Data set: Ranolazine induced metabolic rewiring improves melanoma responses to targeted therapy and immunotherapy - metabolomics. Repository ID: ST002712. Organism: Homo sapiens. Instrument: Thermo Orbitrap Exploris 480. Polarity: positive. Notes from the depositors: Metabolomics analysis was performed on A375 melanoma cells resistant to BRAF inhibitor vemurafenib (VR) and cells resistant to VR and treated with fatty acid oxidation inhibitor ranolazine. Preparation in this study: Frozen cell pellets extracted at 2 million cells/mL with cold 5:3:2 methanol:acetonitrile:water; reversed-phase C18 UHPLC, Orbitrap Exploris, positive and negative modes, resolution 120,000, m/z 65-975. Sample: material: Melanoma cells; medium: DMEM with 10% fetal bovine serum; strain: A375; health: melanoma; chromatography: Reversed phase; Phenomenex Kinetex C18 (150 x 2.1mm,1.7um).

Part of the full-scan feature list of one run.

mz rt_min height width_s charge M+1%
184.485 1.89 6.5e4 3 - -
339.178 1.89 6.5e4 7 - -
399.199 1.89 6.4e4 3 - -
397.220 1.89 4.4e4 2 - -
132.035 1.89 3.9e4 2 - -
127.112 1.89 3.4e5 2 - -
145.122 1.89 1.6e5 2 - -
271.151 1.89 1.3e5 1 - -
271.115 1.89 1.0e5 4 - -
271.079 1.89 8.4e4 2 - -
316.176 1.89 4.8e4 4 - -
188.201 1.89 3.9e5 1 - -
190.034 1.89 3.5e5 2 2 17
81.070 1.89 2.2e5 2 - -
191.034 1.89 1.5e5 1 - -
265.070 1.89 1.3e5 1 - -
264.196 1.89 1.3e5 1 - -
201.112 1.89 1.0e5 5 - -
284.058 1.89 9.9e4 2 - -
213.112 1.89 9.4e4 7 - -
341.195 1.89 7.5e4 9 - -
310.113 1.89 5.9e4 42 - -
155.143 1.89 5.5e4 5 - -
105.520 1.89 4.6e4 5 - -
155.993 1.89 4.5e4 5 - -
135.117 1.89 4.2e4 2 - -
441.246 1.90 3.9e5 3 1 25
244.095 1.90 1.5e5 1 - -
171.102 1.90 1.2e5 6 - -
140.068 1.90 1.0e5 6 - -
401.253 1.90 1.0e5 3 - -
157.013 1.90 1.0e5 81 - -
97.065 1.90 8.4e4 10 - -
321.131 1.90 8.4e4 4 - -
225.112 1.90 7.6e4 6 - -
325.162 1.90 7.5e4 7 - -
235.094 1.90 7.5e4 3 - -
217.034 1.90 7.2e4 48 - -
397.183 1.90 6.3e4 8 - -
277.105 1.90 6.2e4 3 - -
152.016 1.90 5.2e4 1 - -
610.184 1.90 4.9e4 13 - -
170.154 1.90 4.3e4 2 - -
536.166 1.90 3.9e4 2 - -
115.075 1.90 6.6e5 3 - -
269.136 1.90 5.1e5 2 1 12
198.149 1.90 3.1e5 2 - -
238.141 1.90 2.1e5 1 - -
216.159 1.90 2.1e5 2 - -
456.126 1.90 1.7e5 1 - -
290.269 1.90 1.6e5 1 - -
293.136 1.90 1.5e5 4 - -
262.238 1.90 1.4e5 1 - -
445.277 1.90 8.8e4 2 - -
272.149 1.90 8.5e4 2 - -
177.164 1.90 8.3e4 1 - -
315.180 1.90 7.2e4 4 - -
297.169 1.90 5.0e4 3 - -
138.055 1.90 4.8e4 4 - -
339.141 1.91 4.7e5 2 1 16
267.156 1.91 2.2e5 3 - -
337.162 1.91 1.5e5 4 - -
158.190 1.91 1.4e5 1 - -
128.107 1.91 1.3e5 4 - -
153.091 1.91 1.2e5 13 - -
291.120 1.91 1.1e5 2 - -
299.149 1.91 1.1e5 3 - -
309.206 1.91 9.5e4 4 - -
351.178 1.91 7.9e4 6 - -
288.181 1.91 7.6e4 5 - -
255.123 1.91 6.7e4 4 - -
117.066 1.91 6.2e4 62 - -
328.220 1.91 4.8e4 1 - -
265.141 1.91 4.7e4 3 - -
373.186 1.91 4.7e4 1 - -
423.295 1.91 4.7e4 1 - -
453.210 1.91 4.6e4 4 - -
205.083 1.91 4.6e4 2 - -
267.196 1.91 3.8e4 4 - -
260.222 1.91 5.4e5 1 - -
334.186 1.91 1.8e5 2 - -
291.196 1.91 1.5e5 2 - -
227.164 1.91 1.4e5 3 - -
165.091 1.91 1.2e5 7 - -
139.075 1.91 7.4e4 11 - -
332.207 1.91 7.1e4 5 - -
228.159 1.91 6.5e4 1 - -
365.157 1.91 6.0e4 6 - -
500.277 1.91 5.9e4 3 - -
241.180 1.91 5.3e4 5 - -
413.178 1.91 4.5e4 2 - -
244.227 1.92 8.2e5 1 1 15
114.073 1.92 7.6e5 8 - -
345.227 1.92 5.2e5 3 1 16
229.141 1.92 3.2e5 3 - -
207.159 1.92 1.9e5 4 - -
211.133 1.92 1.7e5 4 - -
395.204 1.92 1.1e5 3 - -
226.217 1.92 1.0e5 5 - -
187.126 1.92 9.7e4 81 - -
239.128 1.92 9.4e4 5 - -
313.163 1.92 8.7e4 6 - -
125.096 1.92 8.1e4 13 - -
253.144 1.92 7.7e4 7 - -
390.212 1.92 6.3e4 2 - -
309.167 1.92 6.0e4 5 - -
286.165 1.92 5.7e4 2 - -
423.199 1.92 5.6e4 3 - -
393.189 1.92 4.8e4 3 - -
409.219 1.92 3.9e4 2 - -
186.149 1.92 4.5e5 6 1 12
208.131 1.92 2.1e5 2 - -
274.165 1.92 2.0e5 2 - -
279.120 1.92 1.8e5 2 - -
90.008 1.92 1.8e5 2 - -
199.169 1.92 1.3e5 3 - -
395.168 1.92 1.0e5 4 - -
309.131 1.92 7.8e4 5 - -
111.081 1.92 7.3e4 10 - -
343.175 1.92 5.9e4 3 - -
346.186 1.92 5.5e4 3 - -
136.076 1.92 4.2e4 2 - -
99.014 1.93 1.4e5 4 - -
351.141 1.93 6.6e4 5 - -
201.149 1.93 4.8e4 2 - -
331.209 1.93 4.5e5 2 1 18
309.227 1.93 4.3e5 2 - -
413.266 1.93 1.4e5 8 - -
142.123 1.93 1.4e5 5 - -
274.201 1.93 1.2e5 1 - -
239.089 1.93 1.1e5 2 - -
326.254 1.93 9.4e4 1 - -
315.264 1.93 9.1e4 1 - -
383.168 1.93 7.2e4 6 - -
379.173 1.93 6.3e4 5 - -
235.133 1.93 5.6e4 2 - -
284.266 1.93 4.8e4 3 - -
502.293 1.93 2.5e5 7 - -
349.258 1.93 2.1e5 2 - -
359.327 1.93 2.0e5 1 - -
251.125 1.93 1.4e5 3 - -
371.241 1.93 1.3e5 2 - -
279.157 1.93 1.3e5 4 - -
331.248 1.93 1.3e5 2 - -
127.075 1.93 9.2e4 79 - -
177.127 1.93 9.1e4 2 - -
302.196 1.93 7.3e4 4 - -
207.099 1.93 7.1e4 2 - -
246.170 1.93 6.8e4 1 - -
202.144 1.93 5.6e4 2 - -
369.189 1.93 5.3e4 6 - -
439.194 1.93 4.7e4 4 - -
343.266 1.93 4.7e4 3 - -
212.164 1.94 4.8e5 1 - -
230.175 1.94 4.6e5 1 - -
107.070 1.94 3.8e5 2 - -
252.157 1.94 2.1e5 1 - -
89.060 1.94 1.4e5 2 - -
257.137 1.94 1.3e5 4 - -
332.171 1.94 9.4e4 1 - -
337.126 1.94 7.7e4 2 - -
179.064 1.94 6.9e4 11 - -
302.269 1.94 6.1e4 1 - -
180.159 1.94 6.1e4 2 - -
453.246 1.94 5.9e4 2 - -
165.983 1.94 5.6e4 4 - -
130.123 1.94 4.8e4 2 - -
109.101 1.94 5.1e5 2 - -
269.138 1.94 2.0e5 9 - -
90.008 1.94 2.0e5 1 - -
167.107 1.94 1.4e5 11 - -
508.376 1.94 1.2e5 6 - -
195.138 1.94 1.1e5 6 - -
329.193 1.94 1.0e5 1 - -
179.107 1.94 9.9e4 8 - -
239.164 1.94 9.6e4 6 - -
202.016 1.94 6.0e4 1 - -
141.995 1.94 5.3e4 4 - -
327.217 1.95 4.4e5 2 - -
283.151 1.95 1.5e5 2 - -
441.209 1.95 6.9e4 2 - -
409.183 1.95 6.3e4 6 - -
406.242 1.95 6.0e4 11 - -
262.165 1.95 5.8e4 2 - -
251.162 1.95 4.6e5 2 1 13
211.169 1.95 4.3e5 2 - -
381.188 1.95 1.4e5 3 - -
376.233 1.95 1.2e5 3 - -
243.159 1.95 1.1e5 5 - -
193.159 1.95 1.0e5 2 - -
401.217 1.95 6.9e4 7 - -
221.154 1.95 6.6e4 7 - -
155.993 1.95 5.6e4 3 - -
348.202 1.95 5.2e4 2 - -
233.078 1.96 2.6e5 1 - -
244.154 1.96 6.9e4 3 - -
307.151 1.96 6.8e4 4 - -
439.230 1.96 6.5e4 6 - -
193.122 1.96 6.2e4 10 - -
242.175 1.96 5.8e4 1 - -
